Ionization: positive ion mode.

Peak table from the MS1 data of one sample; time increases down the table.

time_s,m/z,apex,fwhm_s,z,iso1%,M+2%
870,369.194,7.1e0,5,-,-,-
870,550.529,5.1e0,5,-,-,-
871,141.986,3.2e1,4,-,-,-
871,113.964,1.5e1,4,-,-,-
871,110.525,6.1e0,8,-,-,-
871,100.953,5.1e0,6,-,-,-
871,270.096,1.9e1,4,-,-,-
871,141.955,1.5e1,8,-,-,-
871,114.018,1.1e1,12,-,-,-
872,539.190,2.1e1,5,-,-,-
872,117.959,1.0e1,9,-,-,-
872,538.545,1.0e1,5,-,-,-
872,590.553,9.1e0,4,-,-,-
872,311.263,2.4e1,2,-,-,-
872,109.515,7.1e0,4,-,-,-
873,494.489,1.3e1,3,-,-,-
873,256.919,9.6e0,5,-,-,-
873,101.973,9.5e0,3,-,-,-
873,498.512,5.1e0,3,-,-,-
873,648.652,4.1e0,3,-,-,-
873,110.021,2.1e1,25,-,-,-
873,165.990,1.9e1,4,-,-,-
873,614.443,5.1e0,4,-,-,-
874,541.203,1.9e1,4,-,-,-
874,271.092,1.1e1,5,-,-,-
874,604.601,6.1e0,4,-,-,-
875,449.253,1.1e1,4,-,-,-
875,102.126,9.3e0,2,-,-,-
875,137.961,1.3e1,10,-,-,-
875,101.510,1.3e1,8,-,-,-
876,314.277,9.1e0,5,-,-,-
876,422.357,6.1e0,4,-,-,-
876,172.993,4.1e0,4,-,-,-
876,115.968,2.2e1,11,-,-,-
876,101.013,1.1e1,5,-,-,-
876,111.974,6.6e0,5,-,-,-
877,145.956,3.2e1,9,-,-,-
877,256.265,2.9e1,5,-,-,-
877,117.961,1.4e1,6,-,-,-
877,313.277,3.7e1,3,-,-,-
877,245.882,2.9e1,3,-,-,-
877,480.461,1.3e1,5,-,-,-
877,566.570,1.0e1,3,-,-,-
877,640.148,5.1e0,6,-,-,-
878,101.967,7.1e0,3,-,-,-
878,182.196,5.1e0,5,-,-,-
878,466.264,1.9e1,6,-,-,-
878,646.632,7.1e0,8,-,-,-
879,270.101,1.8e1,6,-,-,-
879,608.614,1.4e1,3,-,-,-
879,149.026,1.5e1,4,-,-,-
879,639.127,1.1e1,4,-,-,-
879,388.139,9.1e0,4,-,-,-
879,524.526,7.3e0,4,-,-,-
880,578.563,1.3e1,4,-,-,-
880,659.309,1.3e1,5,-,-,-
880,112.120,5.7e0,5,-,-,-
880,633.621,5.1e0,3,-,-,-
880,476.425,3.0e0,6,-,-,-
880,207.024,5.1e0,7,-,-,-
881,659.296,1.6e1,6,-,-,-
881,188.984,6.0e0,3,-,-,-
881,223.991,3.8e1,12,-,-,-
881,144.985,1.5e1,5,-,-,-
881,140.465,6.1e0,4,-,-,-
881,516.492,5.1e0,4,-,-,-
881,102.508,4.1e0,6,-,-,-
882,110.016,1.6e1,5,-,-,-
882,102.133,1.6e1,7,-,-,-
882,617.607,5.1e0,3,-,-,-
882,113.966,1.2e1,6,-,-,-
883,138.983,8.1e0,6,-,-,-
883,140.959,8.4e0,2,-,-,-
883,550.547,5.9e0,4,-,-,-
883,540.440,5.1e0,7,-,-,-
883,476.425,3.0e0,6,-,-,-
884,142.997,1.8e1,7,-,-,-
884,103.959,5.1e0,5,-,-,-
884,101.008,1.2e1,10,-,-,-
884,100.954,9.3e0,4,-,-,-
885,113.016,3.4e1,17,-,-,-
885,616.602,1.1e1,4,-,-,-
885,541.203,2.0e1,6,-,-,-
885,138.977,1.2e1,5,-,-,-
885,518.466,8.1e0,4,-,-,-
885,927.250,6.1e0,3,-,-,-
886,311.259,1.9e1,7,-,-,-
886,285.912,1.2e1,9,-,-,-
886,650.656,8.1e0,5,-,-,-
886,284.909,3.3e1,4,-,-,-
886,505.268,2.6e1,3,-,-,-
886,506.468,1.0e1,5,-,-,-
887,245.880,3.0e1,3,-,-,-
887,113.969,1.4e1,3,-,-,-
888,100.960,1.3e1,5,-,-,-
888,117.961,1.0e1,5,-,-,-
888,618.604,1.0e1,3,-,-,-
888,101.015,9.1e0,4,-,-,-
888,633.615,5.1e0,4,-,-,-
888,241.883,3.0e1,4,-,-,-
888,145.962,2.2e1,6,-,-,-
888,648.659,1.3e1,8,-,-,-
888,492.469,1.0e1,4,-,-,-
888,125.973,1.0e1,3,-,-,-
888,572.529,5.1e0,7,-,-,-
888,130.968,3.0e0,4,-,-,-
889,554.555,1.4e1,3,-,-,-
889,449.268,6.1e0,4,-,-,-
889,285.917,1.0e1,5,-,-,-
889,146.983,9.9e0,8,-,-,-
889,530.475,9.1e0,5,-,-,-
889,283.281,9.1e0,4,-,-,-
889,485.263,8.1e0,5,-,-,-
889,698.632,4.1e0,5,-,-,-
889,780.279,3.0e0,8,-,-,-
890,510.494,1.4e1,3,-,-,-
890,546.505,1.3e1,5,-,-,-
890,664.671,7.7e0,7,-,-,-
890,140.468,5.1e0,8,-,-,-
891,145.957,3.2e1,12,-,-,-
891,182.194,7.1e0,5,-,-,-
891,565.562,5.1e0,4,-,-,-
891,532.491,1.2e1,4,-,-,-
891,102.134,9.1e0,3,-,-,-
891,550.559,9.1e0,5,-,-,-
891,172.983,8.0e0,5,-,-,-
891,575.574,4.1e0,5,-,-,-
892,313.276,3.1e1,7,-,-,-
892,110.022,1.9e1,5,-,-,-
892,494.479,1.2e1,5,-,-,-
892,165.993,2.1e1,14,-,-,-
892,524.516,1.6e1,4,-,-,-
892,466.432,1.4e1,4,-,-,-
892,498.510,9.1e0,10,-,-,-
892,470.465,7.1e0,6,-,-,-
893,541.197,1.8e1,4,-,-,-
893,156.989,1.6e1,3,-,-,-
893,565.542,1.1e1,5,-,-,-
893,467.262,1.0e1,4,-,-,-
893,101.508,1.6e1,4,-,-,-
893,552.548,1.3e1,3,-,-,-
893,538.517,1.2e1,4,-,-,-
893,125.967,6.8e0,5,-,-,-
893,537.534,6.1e0,4,-,-,-
894,505.270,2.1e1,6,-,-,-
894,311.268,1.2e1,6,-,-,-
894,524.527,1.6e1,6,-,-,-
894,576.550,1.6e1,7,-,-,-
894,137.965,1.5e1,3,-,-,-
894,149.025,9.3e0,6,-,-,-
894,160.980,5.3e0,5,-,-,-
895,100.956,1.1e1,6,-,-,-
895,112.699,4.6e0,4,-,-,-
895,482.469,1.8e1,8,-,-,-
895,526.533,9.1e0,4,-,-,-
896,505.260,2.6e1,9,-,-,-
896,138.980,2.1e1,7,-,-,-
896,146.981,1.6e1,5,-,-,-
896,603.560,1.0e1,4,-,-,-
897,101.509,2.5e1,2,-,-,-
897,580.214,8.1e0,3,-,-,-
897,637.308,1.7e1,8,-,-,-
897,574.529,9.1e0,3,-,-,-
897,650.655,9.1e0,4,-,-,-
898,100.964,1.9e1,4,-,-,-
898,512.514,1.7e1,8,-,-,-
898,715.196,1.1e1,3,-,-,-
898,285.920,1.0e1,5,-,-,-
898,486.519,6.1e0,3,-,-,-
898,508.495,1.9e1,5,-,-,-
898,494.467,1.8e1,5,-,-,-
898,580.574,1.4e1,3,-,-,-
898,181.994,7.1e0,6,-,-,-
899,142.994,2.9e1,7,-,-,-
899,182.192,9.1e0,7,-,-,-
899,555.554,4.1e0,3,-,-,-
899,313.279,2.5e1,4,-,-,-
899,562.526,1.6e1,4,-,-,-
899,178.992,1.5e1,4,-,-,-
899,161.976,8.1e0,5,-,-,-
899,111.700,8.1e0,4,-,-,-
899,272.883,4.6e0,6,-,-,-
900,286.913,2.6e1,4,-,-,-
900,156.994,1.5e1,9,-,-,-
900,224.994,1.1e1,7,-,-,-
900,638.657,1.0e1,5,-,-,-
900,111.276,8.1e0,3,-,-,-
900,112.966,7.1e0,3,-,-,-
900,587.518,6.1e0,3,-,-,-
901,524.515,2.1e1,3,-,-,-
901,568.580,1.6e1,3,-,-,-
901,561.532,1.0e1,5,-,-,-
901,241.886,3.2e1,11,-,-,-
901,465.272,2.0e1,3,-,-,-
902,630.604,1.0e1,9,-,-,-
902,453.798,3.1e1,5,-,-,-
902,286.906,2.7e1,4,-,-,-
902,594.597,1.7e1,5,-,-,-
902,124.960,1.4e1,3,-,-,-
902,664.668,1.4e1,4,-,-,-
